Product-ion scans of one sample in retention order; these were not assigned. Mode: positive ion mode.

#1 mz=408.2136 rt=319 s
M/Z|I
60.050|13
68.041|13
72.083|38
84.044|13
85.069|25
86.100|13
98.063|25
110.072|13
112.018|25
116.075|25
118.087|13
126.059|100
127.041|13
138.057|51
144.071|25
149.025|13
159.118|13
165.087|13
168.067|38
186.080|64
187.124|13
204.099|38
205.126|38
225.071|13
236.105|13
253.126|25
266.263|11
291.968|13

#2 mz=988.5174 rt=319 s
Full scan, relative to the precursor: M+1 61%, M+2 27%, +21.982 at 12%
M/Z|I
81.870|6
126.056|6
133.880|6
186.074|6
199.172|6
208.104|6
349.081|6
394.967|6
449.269|6
650.259|5
655.768|5
656.618|5
660.271|5
661.781|5
662.801|5
665.028|5
665.634|6
672.431|5
673.375|5
681.573|5
688.728|5
689.303|5
690.928|5
691.656|5
693.757|5
696.539|5
803.296|6
988.525|100

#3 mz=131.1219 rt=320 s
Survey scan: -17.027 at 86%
M/Z|I
43.021|8
55.057|6
60.046|11
72.084|100
114.095|4

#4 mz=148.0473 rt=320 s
M/Z|I
46.996|25
67.055|18
69.058|4
72.084|6
74.007|100
84.083|47
85.065|4
88.023|14
102.002|8

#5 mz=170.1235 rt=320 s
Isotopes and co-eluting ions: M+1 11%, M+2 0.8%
M/Z|I
55.056|1
58.066|1
82.065|1
83.075|2
84.084|4
97.094|1
100.079|1
124.091|1
128.074|8
170.123|100

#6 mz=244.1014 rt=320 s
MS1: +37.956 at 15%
M/Z|I
70.066|5
84.049|11
95.061|5
101.013|5
110.075|20
111.055|5
112.053|5
124.115|5
128.077|5
156.086|5
170.121|100
198.089|5

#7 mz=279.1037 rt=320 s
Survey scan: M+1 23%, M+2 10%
M/Z|I
57.071|15
149.026|100
201.049|9
279.105|14

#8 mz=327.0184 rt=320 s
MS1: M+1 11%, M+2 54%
M/Z|I
57.072|12
72.051|6
80.978|6
84.054|6
98.868|6
98.984|100
149.028|44
155.083|17
156.951|6
158.140|6
160.207|6
179.068|6
185.921|6
191.016|5
192.059|5
192.796|5
195.011|5
195.850|5
196.041|5
196.801|6
199.982|5
201.055|12
204.967|6
210.091|12
212.080|6
225.094|6
229.158|12
279.103|30

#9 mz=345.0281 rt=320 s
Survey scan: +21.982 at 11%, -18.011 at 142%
M/Z|I
52.021|20
70.066|100
71.070|20
74.067|20
84.045|20
94.931|20
98.984|40
108.868|20
120.088|20
171.120|40
174.921|20
176.878|20
181.108|20
202.106|20
210.083|17
210.991|17
212.113|17
215.939|17
216.096|17
216.845|17
217.145|17
218.940|17
225.166|20
248.138|20
265.109|20
285.205|20
301.111|20
306.151|20

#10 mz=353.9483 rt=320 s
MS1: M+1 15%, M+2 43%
M/Z|I
59.048|5
62.929|11
70.066|5
72.066|5
98.981|5
104.077|11
143.835|5
150.037|5
193.931|5
212.996|5
215.900|5
216.024|5
216.162|5
220.104|5
221.112|5
231.124|5
243.053|5
279.100|5
285.910|100
312.918|27
313.921|22
330.943|5
331.933|5
337.162|5
340.922|57
341.916|40
343.938|5
345.097|11

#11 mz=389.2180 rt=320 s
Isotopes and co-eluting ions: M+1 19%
M/Z|I
70.066|100
72.083|9
101.066|6
129.056|9
159.118|6
169.135|81
175.084|6
187.111|15
193.087|12
197.138|33
284.166|12
371.199|6

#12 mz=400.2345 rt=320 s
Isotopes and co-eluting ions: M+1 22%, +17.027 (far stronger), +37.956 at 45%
M/Z|I
70.067|100
72.084|20
84.049|40
95.061|20
104.060|20
111.045|20
115.090|20
127.093|60
129.102|40
132.850|20
133.024|20
147.077|20
150.054|20
155.086|60
169.140|100
172.114|40
190.876|20
197.140|40
204.109|20
212.111|80
226.111|20
230.977|20
238.897|20
246.207|20
250.099|20
251.100|60
283.191|60
343.212|40

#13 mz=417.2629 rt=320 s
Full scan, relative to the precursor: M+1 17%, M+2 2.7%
M/Z|I
70.066|7
86.100|30
112.090|4
115.088|4
116.073|5
156.119|4
158.095|5
173.135|2
175.125|38
197.136|3
225.132|10
243.141|2
271.186|25
288.220|2
375.245|2
382.224|2
399.252|8
417.263|100

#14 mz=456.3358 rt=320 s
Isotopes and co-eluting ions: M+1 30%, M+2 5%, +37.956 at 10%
M/Z|I
70.066|7
72.082|7
129.105|5
147.118|5
175.123|12
185.174|5
226.162|14
244.176|100
271.184|7
357.261|5
417.272|46
456.335|25

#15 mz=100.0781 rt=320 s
M/Z|I
41.025|67
42.035|67
43.022|33
44.015|29
45.039|29
51.027|29
51.912|29
54.038|29
54.991|29
56.966|29
58.029|100
59.051|33
60.046|29
61.966|29
62.941|29
65.045|29
65.911|29
69.035|29
76.042|29
82.895|29
90.885|29
91.031|29
91.978|29
92.919|29
96.115|29
97.090|29
100.079|33

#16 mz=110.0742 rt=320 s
M/Z|I
44.052|5
45.057|26
56.051|10
62.989|8
64.970|100
66.033|5
92.021|5

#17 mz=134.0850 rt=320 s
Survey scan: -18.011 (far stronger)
M/Z|I
41.039|16
42.033|16
43.020|8
44.052|16
45.039|8
46.036|8
50.025|7
53.038|7
55.055|7
56.057|8
57.036|7
58.067|100
58.999|7
60.025|7
61.038|7
62.005|8
63.922|7
64.933|39
65.037|7
68.049|7
70.067|31
71.950|8
74.029|16
77.044|8
88.077|23
98.097|8
109.146|8
122.943|8

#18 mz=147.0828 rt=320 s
M/Z|I
44.050|38
56.052|11
64.929|100
65.040|11
84.084|52
90.058|7
91.057|14
93.072|7
101.020|18
105.957|14
119.088|7
133.961|11

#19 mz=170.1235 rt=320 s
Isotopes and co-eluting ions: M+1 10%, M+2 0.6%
M/Z|I
44.050|1
55.056|1
58.067|1
81.046|1
83.073|3
84.083|3
96.082|1
100.080|1
110.099|1
124.088|2
128.074|6
170.121|100

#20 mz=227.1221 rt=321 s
M/Z|I
84.083|69
85.028|9
95.062|9
96.090|6
97.053|6
98.076|24
110.074|12
128.077|9
130.057|6
170.123|100
210.097|6

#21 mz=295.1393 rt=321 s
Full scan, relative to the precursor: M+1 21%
M/Z|I
45.044|13
84.043|7
103.056|10
120.084|100
122.075|7
131.054|7
156.052|7

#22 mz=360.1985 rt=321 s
M/Z|I
72.080|100
84.045|29
86.101|58
92.018|14
99.057|14
101.077|14
110.036|29
116.046|14
117.054|14
119.037|14
120.082|29
130.054|29
140.934|14
147.089|14
147.994|14
150.090|14
156.103|14
169.104|14
183.122|43
185.182|14
201.126|29
201.930|14
209.064|14
214.959|29
216.061|14
226.090|14
227.078|29
240.113|29

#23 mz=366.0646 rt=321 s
M/Z|I
47.990|5
50.053|4
50.912|4
52.003|4
57.035|4
67.056|5
70.065|65
83.048|5
86.101|5
86.995|5
104.057|5
110.072|5
116.074|100
120.039|5
130.054|5
146.066|5
148.066|21
148.990|5
192.108|10
223.163|5
235.132|4
246.053|5
251.154|5
257.963|5
278.101|5
283.975|5
297.086|5
340.857|5

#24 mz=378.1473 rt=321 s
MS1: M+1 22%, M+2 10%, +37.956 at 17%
M/Z|I
58.995|36
70.065|100
76.026|71
89.972|18
115.934|18
116.072|36
120.076|18
130.052|71
135.083|36
142.029|18
146.070|89
162.026|36
170.034|36
174.070|18
179.053|54
181.069|18
185.077|18
215.058|18
223.142|36
231.086|71
233.064|18
245.064|18
303.075|18
306.257|18
308.082|18
319.069|18
322.368|18
322.676|18

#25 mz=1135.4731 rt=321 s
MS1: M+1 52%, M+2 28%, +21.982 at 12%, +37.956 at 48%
M/Z|I
1135.484|100

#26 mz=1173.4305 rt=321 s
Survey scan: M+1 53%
M/Z|I
1135.489|58
1136.464|4
1143.421|2
1173.430|100

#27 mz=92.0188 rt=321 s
M/Z|I
40.033|86
44.048|100
46.000|86
49.007|86
52.028|86
53.037|86
56.039|86
61.000|86
63.067|86
64.890|86
65.039|100
65.931|86
70.096|86
74.886|86
74.989|86
77.916|86
79.997|86
81.087|86
82.052|86
84.044|86
84.960|86
86.027|86
92.019|86

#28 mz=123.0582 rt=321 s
M/Z|I
41.026|21
42.035|100
53.038|10
78.036|27
80.052|79
123.060|9

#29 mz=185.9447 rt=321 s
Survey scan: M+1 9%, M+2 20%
M/Z|I
43.022|43
58.069|50
59.010|50
67.053|50
71.052|50
80.050|100
81.032|50
84.036|50
84.996|50
95.050|100
97.060|50
98.001|50
100.988|50
102.976|50
104.079|50
113.010|100
117.885|43
119.077|43
120.022|43
122.021|50
122.917|43
124.082|50
124.941|43
126.091|100
127.006|100
127.909|43
168.106|100
170.896|50

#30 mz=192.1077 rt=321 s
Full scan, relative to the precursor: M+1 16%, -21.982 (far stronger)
M/Z|I
42.037|5
45.018|6
51.933|5
52.911|5
56.051|5
57.035|5
59.943|5
62.901|5
73.010|6
82.068|11
86.063|11
89.046|6
103.971|6
110.068|6
112.007|6
115.043|6
119.053|6
125.900|5
126.064|6
130.065|6
135.117|6
146.106|6
147.110|22
149.128|6
160.011|6
164.081|6
174.097|11
192.106|100

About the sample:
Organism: Homo sapiens
Acquired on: ABI Sciex 6600 TripleTOF
Material: breast cancer cells
Strain: MCF-7
Genotype: YEATS8 knockdown
This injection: sample source: MCF-7 cell; chromatography: Reversed phase; ACQUITY UPLC BEH Amide (100 x 2.1mm,1.7um)
Project: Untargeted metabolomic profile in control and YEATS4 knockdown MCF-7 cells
